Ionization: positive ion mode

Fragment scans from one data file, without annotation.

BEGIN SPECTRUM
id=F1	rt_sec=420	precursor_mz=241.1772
#m/z,相対強度
241.1776,100
212.9904,11
209.1149,4
195.1380,3
195.0180,17
194.9803,22
182.1136,2
181.0868,2
181.0470,15
177.0071,25
176.9695,2
166.9850,3
159.0653,7
152.9694,9
134.9967,9
134.9585,2
116.9859,13
98.9754,17
END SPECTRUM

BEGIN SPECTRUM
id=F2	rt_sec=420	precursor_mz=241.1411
#m/z,相対強度
241.1410,11
212.9906,40
209.1152,26
195.0178,9
194.9801,100
177.0073,25
176.9695,19
170.9800,12
166.9852,12
152.9694,42
134.9966,7
134.9587,12
116.9860,11
98.9754,11
END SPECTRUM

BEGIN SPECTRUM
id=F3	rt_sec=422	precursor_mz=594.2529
#m/z,相対強度
594.2538,100
470.2648,31
367.7463,19
358.0839,17
345.1750,25
310.3300,17
257.9275,19
231.1403,17
148.8797,13
100.1282,15
86.0781,14
86.0650,13
82.0391,14
END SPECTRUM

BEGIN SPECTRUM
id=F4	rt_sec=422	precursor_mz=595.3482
#m/z,相対強度
595.3489,100
470.2648,88
424.7008,3
406.8210,3
345.1804,6
344.9104,3
193.2203,3
END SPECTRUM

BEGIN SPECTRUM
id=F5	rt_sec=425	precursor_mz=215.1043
#m/z,相対強度
172.9756,16
168.9806,16
154.9648,100
150.9699,5
138.9697,22
136.9542,83
126.9698,4
124.9541,13
120.9595,10
110.9750,14
108.9594,5
106.9437,33
96.9592,4
95.9516,18
94.9436,5
93.9359,18
92.9644,11
77.9408,11
END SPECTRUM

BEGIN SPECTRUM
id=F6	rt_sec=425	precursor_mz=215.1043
#m/z,相対強度
172.9756,16
168.9806,16
154.9648,100
150.9699,5
138.9697,22
136.9542,83
126.9698,4
124.9541,13
120.9595,10
110.9750,14
108.9594,5
106.9437,33
96.9592,4
95.9516,18
94.9436,5
93.9359,18
92.9644,11
77.9408,11
END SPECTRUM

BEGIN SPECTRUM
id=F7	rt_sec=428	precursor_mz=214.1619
#m/z,相対強度
214.2530,4
214.1623,100
END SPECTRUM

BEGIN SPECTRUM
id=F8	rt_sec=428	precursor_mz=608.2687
#m/z,相対強度
608.2683,6
577.2542,7
448.1964,32
436.1964,7
397.2118,95
368.1856,4
365.1859,15
236.1281,13
224.1280,7
195.0649,100
192.1019,5
174.0912,41
END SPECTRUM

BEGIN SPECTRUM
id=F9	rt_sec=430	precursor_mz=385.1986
#m/z,相対強度
385.1987,100
351.0980,1
308.3401,1
305.1823,1
250.9957,1
131.0421,1
118.8858,1
112.9436,1
108.9061,1
93.9135,1
END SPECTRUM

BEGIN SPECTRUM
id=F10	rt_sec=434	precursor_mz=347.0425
#m/z,相対強度
329.0701,37
323.0807,17
305.0696,6
303.0529,5
284.0585,4
283.1076,3
279.0532,27
275.0585,5
274.0292,5
261.0425,100
259.0268,5
255.1131,7
185.0963,23
116.9861,5
98.9754,6
END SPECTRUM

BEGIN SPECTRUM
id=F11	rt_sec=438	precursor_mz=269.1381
#m/z,相対強度
255.1227,6
237.1122,13
195.1017,100
END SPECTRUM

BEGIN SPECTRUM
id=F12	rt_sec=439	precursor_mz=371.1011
#m/z,相対強度
315.0753,47
297.0646,18
285.1006,4
271.0855,100
253.0748,68
235.0640,5
END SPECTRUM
